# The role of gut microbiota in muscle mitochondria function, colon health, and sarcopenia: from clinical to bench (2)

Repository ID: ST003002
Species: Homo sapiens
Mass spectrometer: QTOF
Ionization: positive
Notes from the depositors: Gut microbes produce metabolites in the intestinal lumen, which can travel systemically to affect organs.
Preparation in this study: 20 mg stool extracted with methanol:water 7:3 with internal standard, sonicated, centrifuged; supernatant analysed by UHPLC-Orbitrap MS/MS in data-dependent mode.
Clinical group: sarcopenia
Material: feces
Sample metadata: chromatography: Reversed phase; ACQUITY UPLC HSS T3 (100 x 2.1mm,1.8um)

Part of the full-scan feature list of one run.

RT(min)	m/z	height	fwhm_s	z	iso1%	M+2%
2.08	206.138	6.1e2	3	-	-	-
2.08	465.180	4.3e2	3	-	-	-
2.08	223.106	3.3e2	3	-	-	-
2.08	225.123	1.4e3	5	-	-	-
2.08	269.186	1.1e3	4	-	-	-
2.08	310.129	3.8e2	6	-	-	-
2.08	281.186	3.6e2	6	-	-	-
2.08	254.142	3.5e2	2	-	-	-
2.08	278.187	3.4e2	2	-	-	-
2.08	251.091	3.4e2	3	-	-	-
2.08	241.104	3.0e2	2	-	-	-
2.09	364.258	5.3e2	4	-	-	-
2.09	344.184	4.6e2	3	-	-	-
2.09	420.169	4.2e2	4	-	-	-
2.09	209.129	4.2e2	4	-	-	-
2.09	187.087	4.2e2	8	-	-	-
2.09	236.129	3.8e2	7	-	-	-
2.10	255.132	8.4e2	3	-	-	-
2.10	234.124	7.1e2	4	-	-	-
2.10	234.079	7.0e2	4	-	-	-
2.10	214.108	4.2e2	16	-	-	-
2.10	264.133	3.9e2	3	-	-	-
2.10	192.102	3.2e2	2	-	-	-
2.10	322.127	3.1e2	4	-	-	-
2.10	564.223	3.0e2	3	-	-	-
2.11	186.058	8.1e2	3	-	-	-
2.11	127.039	6.1e2	10	-	-	-
2.11	315.094	5.3e2	3	-	-	-
2.11	127.075	4.9e2	18	-	-	-
2.11	297.102	3.6e2	4	-	-	-
2.11	269.124	3.3e2	3	-	-	-
2.11	261.126	3.1e2	14	-	-	-
2.12	325.175	1.2e3	4	-	-	-
2.12	254.148	6.3e2	3	-	-	-
2.12	194.117	4.5e2	3	-	-	-
2.12	195.113	4.4e2	3	-	-	-
2.12	263.139	4.2e2	2	-	-	-
2.12	302.207	4.2e2	2	-	-	-
2.13	320.118	1.4e3	3	-	-	-
2.13	409.167	5.2e2	5	-	-	-
2.13	257.098	4.7e2	4	-	-	-
2.13	353.171	4.7e2	4	-	-	-
2.13	136.922	4.6e2	38	-	-	-
2.13	197.128	3.6e2	4	-	-	-
2.13	407.152	3.5e2	2	-	-	-
2.13	253.070	3.4e2	4	-	-	-
2.13	350.179	3.1e2	2	-	-	-
2.13	312.152	3.1e2	2	-	-	-
2.13	252.113	2.9e2	3	-	-	-
2.13	194.067	2.8e2	4	-	-	-
2.13	293.063	1.7e3	3	1	20	-
2.13	226.107	1.3e3	5	-	-	-
2.13	68.994	6.7e2	71	-	-	-
2.13	225.071	4.6e2	3	-	-	-
2.13	228.133	3.9e2	2	-	-	-
2.13	81.034	3.7e2	18	-	-	-
2.13	136.062	3.7e2	5	-	-	-
2.13	331.950	3.3e2	14	-	-	-
2.13	114.092	2.8e2	5	-	-	-
2.14	363.191	6.8e2	4	-	-	-
2.14	256.127	5.7e2	8	-	-	-
2.14	255.085	5.3e2	9	-	-	-
2.14	140.072	4.3e2	3	-	-	-
2.14	416.213	4.3e2	2	-	-	-
2.14	294.096	4.0e2	3	-	-	-
2.14	353.131	3.5e2	2	-	-	-
2.14	301.119	3.3e2	6	-	-	-
2.14	421.168	3.2e2	2	-	-	-
2.15	334.187	9.0e2	4	-	-	-
2.15	299.123	4.4e2	3	-	-	-
2.15	261.091	3.4e2	4	-	-	-
2.15	337.141	3.0e2	3	-	-	-
2.16	335.195	7.4e2	4	-	-	-
2.16	130.097	6.3e2	31	-	-	-
2.16	138.018	5.6e2	3	-	-	-
2.16	164.093	4.7e2	2	-	-	-
2.16	236.093	4.5e2	9	-	-	-
2.16	289.939	3.7e2	32	-	-	-
2.16	171.982	2.9e2	12	-	-	-
2.16	303.135	2.8e2	2	-	-	-
2.17	452.202	1.8e3	3	1	29	-
2.17	372.143	1.4e3	4	1	25	-
2.17	170.129	6.6e2	4	-	-	-
2.17	192.064	4.8e2	2	-	-	-
2.17	210.113	4.5e2	3	-	-	-
2.17	393.173	4.1e2	5	-	-	-
2.18	297.139	6.6e2	4	-	-	-
2.18	240.084	5.8e2	5	-	-	-
2.18	197.012	5.5e2	3	-	-	-
2.18	122.964	5.4e2	91	-	-	-
2.18	340.149	5.2e2	3	-	-	-
2.18	333.191	5.1e2	4	-	-	-
2.18	280.129	5.0e2	4	-	-	-
2.18	294.143	4.7e2	5	-	-	-
2.18	305.186	3.6e2	2	-	-	-
2.18	307.166	3.0e2	3	-	-	-
2.18	127.956	2.7e2	3	-	-	-
2.18	72.081	1.6e3	4	-	-	-
2.18	253.152	1.3e3	4	-	-	-
2.18	277.191	1.2e3	6	-	-	-
